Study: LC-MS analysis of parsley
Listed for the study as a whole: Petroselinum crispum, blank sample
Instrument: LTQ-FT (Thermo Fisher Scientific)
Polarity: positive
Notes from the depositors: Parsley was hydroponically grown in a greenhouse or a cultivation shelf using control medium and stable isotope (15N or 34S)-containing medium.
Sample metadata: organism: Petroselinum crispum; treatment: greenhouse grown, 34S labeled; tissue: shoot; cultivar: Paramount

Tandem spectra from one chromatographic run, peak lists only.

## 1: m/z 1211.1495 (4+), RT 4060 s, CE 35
886.3307=6|1036.8804=7|1048.2639=6|1103.8352=4|1126.7998=5|1169.0511=6|1255.8165=7|1256.8293=5|1262.1602=41|1364.7649=5|1394.1929=11|1422.3087=4|1428.1190=19|1451.7910=4|1471.1927=50|1477.1790=100|1477.8833=7|1601.7274=4

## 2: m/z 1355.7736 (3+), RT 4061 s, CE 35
570.4618=8|1154.6687=6|1183.1848=9|1191.9675=7|1197.9535=61|1218.7126=12|1231.7175=18|1247.1840=34|1247.9194=4|1269.2012=4|1303.3441=9|1304.1129=6|1337.8640=7|1403.6991=4|1460.4586=6|1533.9808=7|1590.7023=5|1647.9401=17|1796.4803=100|1846.9167=8

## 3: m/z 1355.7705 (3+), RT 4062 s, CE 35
570.4839=9|1154.5867=4|1155.2478=5|1183.2424=12|1192.6528=10|1198.2808=86|1218.6152=6|1219.3981=7|1231.8345=28|1247.1445=31|1247.8169=31|1297.2870=4|1303.8007=15|1304.6620=6|1338.0273=7|1403.7786=10|1404.4182=7|1460.2803=7|1460.9380=12|1533.8472=7|1534.4966=7|1554.6602=5|1590.8247=5|1591.5435=9|1647.9324=16|1648.6534=13|1748.2634=6|1787.7157=4|1788.4646=4|1796.3400=42|1797.1165=100|1847.2522=11

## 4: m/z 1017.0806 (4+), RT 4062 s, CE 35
473.8789=9|570.5330=9|708.7095=11|712.1151=8|765.4086=34|806.3929=8|816.6512=9|829.4281=12|850.8470=33|855.3484=23|871.1077=7|878.4490=31|914.2567=26|914.8936=28|970.8934=100|971.7104=20|973.3699=10|995.8984=16|999.2880=13|1026.5703=20|1027.3854=15|1063.7700=55|1064.5935=11|1065.5073=9|1111.5237=16|1146.8428=8|1155.5669=68|1156.7120=14|1183.0289=9|1184.0693=28|1213.0275=22|1218.8887=12|1247.3956=19|1260.9601=13|1269.4824=39|1298.0226=10

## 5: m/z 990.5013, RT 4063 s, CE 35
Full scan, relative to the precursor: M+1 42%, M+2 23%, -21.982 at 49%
681.4381=41|699.5032=10|810.3770=11|828.3135=100|843.3209=10|861.3306=8|972.4385=6

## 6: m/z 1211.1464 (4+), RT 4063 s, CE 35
645.2090=5|868.3500=7|1030.0408=4|1040.3651=5|1048.5608=15|1054.4705=12|1055.3829=8|1103.5865=9|1157.2355=5|1163.8098=6|1164.7423=8|1166.7917=5|1192.5991=7|1256.5757=14|1262.3679=58|1264.6008=8|1266.4843=6|1285.8455=5|1327.2412=7|1350.2084=9|1376.8790=7|1388.6646=10|1390.4188=5|1394.3292=32|1395.6957=10|1421.9865=10|1427.2870=5|1428.0990=15|1462.4720=7|1471.0826=18|1476.9429=100|1477.5962=35|1583.3947=4|1723.0206=6|1791.7318=6|1937.7894=5

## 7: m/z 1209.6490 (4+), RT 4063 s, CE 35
416.0534=6|473.2174=5|557.8678=5|815.5815=6|819.2766=5|867.6804=4|882.5455=7|885.3000=12|917.4844=6|1047.3103=100|1076.9292=8|1134.2170=8|1144.4203=17|1174.3318=8|1191.2373=6|1192.1482=6|1261.0811=10|1315.9758=8|1338.5759=11|1420.4108=20

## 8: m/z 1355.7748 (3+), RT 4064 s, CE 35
570.4651=6|1154.8899=5|1183.3970=15|1198.3069=59|1218.8737=9|1231.6442=11|1232.2612=16|1247.5006=41|1297.2966=5|1303.4442=8|1304.2990=8|1337.8887=4|1403.6891=7|1404.5284=8|1460.3169=8|1460.9862=6|1591.1688=8|1648.2826=23|1748.6022=5|1787.8899=4|1796.1586=7|1796.9329=100|1847.6796=10

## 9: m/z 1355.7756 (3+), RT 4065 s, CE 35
570.5211=8|1155.0208=5|1183.4103=10|1192.6829=5|1197.8218=7|1198.5063=88|1218.6624=5|1219.3972=7|1232.0814=29|1247.4711=47|1248.4272=10|1303.9255=14|1338.2749=9|1403.7480=5|1404.4584=10|1460.5046=8|1461.2404=6|1534.5553=5|1591.4331=7|1648.1218=14|1648.9152=10|1748.3536=6|1788.4387=4|1796.5021=34|1797.3591=100|1847.4965=6

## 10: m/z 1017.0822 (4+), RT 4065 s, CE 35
505.4198=17|712.5699=32|765.5948=18|766.2999=27|777.7885=33|822.0945=41|824.6711=13|837.4580=17|856.7393=15|879.1057=12|880.0648=12|888.4075=20|914.5500=33|957.4651=21|970.6267=55|971.6208=40|998.8506=43|1002.8959=33|1055.5598=18|1063.6154=100|1120.2961=70|1121.0421=25|1126.3188=24|1154.9556=67|1155.9800=38|1183.3015=22|1211.5540=12|1212.8119=36|1247.6833=73|1248.6577=27|1260.4153=13|1268.6677=39|1290.8563=19|1372.6027=18|1413.2496=14|1439.7061=17

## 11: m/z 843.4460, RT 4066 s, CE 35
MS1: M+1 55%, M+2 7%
558.4445=9|592.3661=27|663.3126=8|680.6996=10|681.3739=100|789.4150=7|807.3221=6

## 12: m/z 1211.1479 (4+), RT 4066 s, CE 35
800.7620=10|824.2537=6|852.9056=6|894.9135=17|1047.2920=7|1048.5239=15|1054.4584=11|1082.0134=17|1092.1263=10|1100.3551=6|1107.8934=9|1164.7061=10|1192.2787=21|1250.1117=12|1256.6068=13|1262.0139=21|1262.6835=65|1285.2249=16|1356.7812=30|1394.3920=41|1422.4900=7|1428.1010=74|1450.5043=7|1465.1388=6|1471.6620=26|1473.4352=8|1477.2582=100|1517.4042=8|1538.0321=13|1550.5536=6|1606.6238=7|1741.4803=9|1765.9817=15|1767.3993=7|1782.2483=9|1871.0482=10

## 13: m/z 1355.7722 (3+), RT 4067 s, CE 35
570.4764=5|1183.1445=5|1183.7770=4|1198.0277=19|1198.6598=41|1218.9237=7|1232.2129=17|1247.4595=28|1248.3545=8|1297.4685=5|1303.9482=8|1403.8059=5|1404.5323=8|1460.2080=5|1534.1901=4|1591.1617=5|1648.3706=11|1648.9916=5|1748.8893=4|1797.1409=100|1847.2968=6

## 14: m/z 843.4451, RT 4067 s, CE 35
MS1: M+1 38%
558.3760=8|592.4245=25|663.3381=7|681.3158=100|789.5403=6|807.4946=6

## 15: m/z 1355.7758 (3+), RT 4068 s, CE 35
570.4061=8|1183.4207=10|1192.4683=7|1197.6888=8|1198.3298=68|1218.9778=9|1231.7339=15|1247.3040=45|1297.1544=6|1303.8572=12|1338.1116=6|1403.6195=12|1404.3329=5|1460.1270=7|1460.7465=6|1533.9514=6|1554.6390=4|1591.0149=6|1647.9203=19|1747.9779=8|1787.9222=4|1796.1395=14|1796.7963=100|1847.0706=11

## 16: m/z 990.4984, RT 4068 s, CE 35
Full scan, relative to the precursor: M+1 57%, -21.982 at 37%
663.4394=6|681.3890=46|699.2969=11|810.3108=9|828.3971=100|843.3479=9|861.1992=6|972.3293=7

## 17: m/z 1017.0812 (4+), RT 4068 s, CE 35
308.1607=11|358.2604=16|461.0624=21|496.5356=11|529.5122=12|583.5459=8|673.0399=11|685.5863=16|700.1921=25|708.2498=17|747.4867=19|759.3312=16|854.2351=100|886.6515=27|887.5753=31|954.6732=12|972.4518=23|973.3809=21|974.5520=17|980.0756=17|998.3558=55

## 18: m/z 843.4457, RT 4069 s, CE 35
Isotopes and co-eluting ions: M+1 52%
558.5253=7|592.3676=28|663.3329=8|680.8041=13|681.4578=100|754.3343=4|789.4005=7|807.4150=5

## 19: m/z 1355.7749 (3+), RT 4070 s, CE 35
570.4254=8|1154.9927=6|1183.5103=16|1192.2277=6|1193.0829=5|1198.1724=62|1198.7939=35|1218.6299=5|1219.3899=7|1231.5927=6|1232.2146=23|1247.2164=27|1247.9176=29|1297.2820=5|1303.9634=11|1304.8401=4|1337.8442=4|1338.6805=6|1403.6649=6|1404.5533=14|1460.1790=8|1461.0254=12|1534.1586=6|1554.5751=5|1590.8331=5|1591.5193=8|1648.1781=24|1648.9592=9|1704.7289=5|1787.8539=4|1788.6752=7|1796.8269=100|1797.5994=51|1847.7546=13

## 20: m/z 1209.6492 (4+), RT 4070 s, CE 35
489.2762=34|490.5034=9|508.6413=28|756.1123=10|883.9735=10|885.2863=42|1047.3899=100|1054.5579=15|1072.5520=7|1090.5012=9|1110.3350=64|1113.3755=7|1143.2327=30|1148.6536=8|1154.8036=58|1163.8232=33|1191.7795=10|1218.2474=10|1249.0657=19|1255.6281=33|1261.1655=45|1503.9215=14

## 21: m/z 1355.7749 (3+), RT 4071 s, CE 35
570.5140=8|1154.8616=4|1183.3235=11|1189.4912=4|1192.3618=5|1198.0590=55|1198.9054=5|1218.7491=9|1231.7024=20|1247.3508=37|1297.2507=5|1303.9321=12|1403.6498=8|1404.3352=4|1460.6383=9|1533.6566=4|1590.8210=6|1647.8564=15|1648.5267=7|1704.6849=6|1788.1654=4|1796.6808=100|1847.4672=6

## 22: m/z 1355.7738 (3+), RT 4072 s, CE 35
570.4129=5|1183.2496=10|1192.3844=8|1198.1246=54|1218.8887=8|1231.8069=22|1247.3359=41|1297.2377=4|1303.5576=10|1338.0167=6|1403.7393=6|1460.4606=12|1533.8500=8|1590.9409=9|1647.7971=9|1648.4958=9|1748.1877=6|1787.9680=4|1796.6648=100|1847.0343=8

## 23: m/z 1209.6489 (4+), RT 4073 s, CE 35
363.4574=19|576.3655=13|658.4011=15|756.0486=34|777.0491=17|814.5090=17|855.0673=28|867.4196=94|971.8899=25|1047.2351=13|1047.9121=20|1061.8032=34|1075.2128=21|1096.4607=31|1183.6996=18|1191.8057=22|1215.7949=19|1245.1282=32|1274.4713=21|1350.7675=26|1366.6283=40|1386.9532=100|1426.5847=80|1525.2968=19|1657.0955=29|1756.3009=50

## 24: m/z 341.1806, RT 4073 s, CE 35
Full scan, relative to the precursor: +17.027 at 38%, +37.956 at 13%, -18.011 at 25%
247.2154=6|323.2671=100

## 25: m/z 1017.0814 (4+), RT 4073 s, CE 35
496.5927=7|519.2593=8|635.1415=6|728.1114=10|787.4042=7|836.1868=24|853.6653=12|854.4404=100|855.1755=58|869.0786=10|888.2838=11|932.1510=11|945.2528=50|957.2510=14|980.0532=17|988.2169=10|998.7908=48|1143.5171=10|1225.6785=49|1365.3926=11

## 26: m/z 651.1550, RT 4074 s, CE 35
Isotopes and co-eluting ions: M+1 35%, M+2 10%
271.0660=100|433.1107=6|519.0463=63|565.0443=6

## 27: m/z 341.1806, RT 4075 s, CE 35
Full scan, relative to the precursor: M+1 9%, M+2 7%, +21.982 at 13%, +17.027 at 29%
247.2318=5|323.2959=100

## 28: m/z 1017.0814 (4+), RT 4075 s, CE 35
301.1101=11|308.2001=8|341.3392=15|351.2756=29|492.4548=9|513.0519=48|520.0167=32|558.3181=25|698.2849=14|721.2582=16|725.2980=14|731.2796=18|748.3857=12|769.8152=20|811.4346=16|812.2971=12|837.1667=12|845.2056=12|851.1996=30|854.1595=100|875.1661=16|882.2518=11|887.2754=11|909.4606=33|922.4049=17|942.6135=22|980.5862=25|988.8943=23|998.5698=19

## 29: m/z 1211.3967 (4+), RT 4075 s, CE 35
495.5021=21|657.4540=24|832.0922=18|875.5946=31|887.4373=17|950.9139=22|1035.6392=11|1039.6293=6|1050.0151=13|1054.3685=33|1056.6693=9|1065.9102=17|1089.4343=22|1103.8906=14|1108.5245=30|1139.2874=26|1140.4812=16|1157.2407=21|1169.6189=55|1192.7832=28|1247.1591=36|1262.5343=100|1289.7632=34|1461.7178=41|1463.2955=25|1476.9960=51|1532.6586=35|1542.6660=23|1766.8851=22|1800.0775=43

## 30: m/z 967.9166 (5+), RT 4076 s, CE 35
627.5908=15|645.0056=10|685.5984=8|769.6243=8|770.2758=18|793.1502=8|805.9153=7|806.5604=41|809.9340=16|818.1721=5|830.6667=28|850.5203=9|860.8279=17|872.7613=68|894.9139=10|909.3206=20|946.6207=18|951.4321=6|980.9197=10|1045.1279=28|1046.4146=9|1048.3816=6|1049.5634=17|1054.4205=12|1055.2810=10|1066.0905=20|1070.3710=39|1071.4321=8|1094.9897=12|1103.0619=100|1107.3961=45|1238.6848=14|1261.7279=35|1349.7009=12|1505.7950=6|1599.9026=8

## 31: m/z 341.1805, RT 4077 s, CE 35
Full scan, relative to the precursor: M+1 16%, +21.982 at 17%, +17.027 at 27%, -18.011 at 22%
247.2995=5|323.2352=100

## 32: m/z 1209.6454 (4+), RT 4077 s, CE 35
396.1982=19|546.5633=43|637.2242=24|752.9269=90|841.2451=69|872.4552=24|917.2432=75|960.6876=71|1055.2509=16|1108.7469=15|1113.1768=100|1125.4495=44|1190.5718=49|1193.6201=68|1226.1074=43|1302.3889=15|1434.1700=27|1452.1815=51|1486.5874=27|1520.1666=42|1602.1027=22|1756.7860=26|1797.7468=27|1866.9835=67

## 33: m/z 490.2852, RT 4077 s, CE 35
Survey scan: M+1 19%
183.9539=5|365.0914=100|472.2946=5

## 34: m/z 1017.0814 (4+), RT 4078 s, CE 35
457.2512=25|485.0145=23|554.4254=28|555.1540=25|665.6531=22|750.5095=22|765.4807=72|812.5356=22|841.1880=41|851.1514=27|854.9962=32|855.6029=19|871.6003=55|914.6727=30|931.0446=18|943.4158=43|969.1337=26|972.0336=99|999.4791=35|1003.9435=42|1033.6440=22|1063.6499=47|1064.4524=94|1077.1741=32|1101.4192=20|1156.0959=100|1157.0607=51|1173.5879=40|1182.9917=88|1186.3708=31|1190.6752=25|1198.6016=51|1219.2119=27|1231.9858=65|1269.3533=39|1270.0018=47

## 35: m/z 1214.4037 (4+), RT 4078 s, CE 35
410.1680=21|484.5118=12|518.2411=10|639.6006=16|862.0135=10|1110.0676=13|1172.9209=13|1183.6194=20|1195.6072=18|1201.6173=19|1401.5938=11|1481.5311=100|1482.2080=23|1483.3885=10|1566.6703=13|1674.6891=18

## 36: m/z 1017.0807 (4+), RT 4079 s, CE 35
358.1187=13|399.3197=22|462.5612=28|466.8058=12|473.4119=7|474.1641=9|500.5944=18|624.7405=10|707.2548=8|737.5818=8|768.2201=6|771.2502=17|849.0862=43|855.3269=21|879.3385=31|896.5004=16|903.2709=9|909.6904=16|914.6422=23|928.3694=20|931.4167=10|970.5638=49|972.1230=31|973.5984=21|999.7855=100|1064.1647=62|1120.0510=27|1155.3705=55|1192.0645=26|1198.2512=66|1247.3838=25|1266.7872=17|1403.0647=14|1539.7305=31|1939.8923=16

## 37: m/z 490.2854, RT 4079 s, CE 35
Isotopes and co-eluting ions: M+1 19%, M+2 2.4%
365.0408=100

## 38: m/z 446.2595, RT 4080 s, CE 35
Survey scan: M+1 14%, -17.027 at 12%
321.1934=100|410.6883=19

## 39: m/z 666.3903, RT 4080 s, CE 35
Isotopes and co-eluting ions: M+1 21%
191.0348=8|235.1148=13|278.9433=12|322.9865=7|367.0452=7|499.0417=11|541.0291=100

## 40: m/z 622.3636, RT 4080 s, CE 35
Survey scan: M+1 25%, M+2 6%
191.0208=13|234.9037=13|279.0484=7|322.8292=8|455.0861=11|497.0552=100
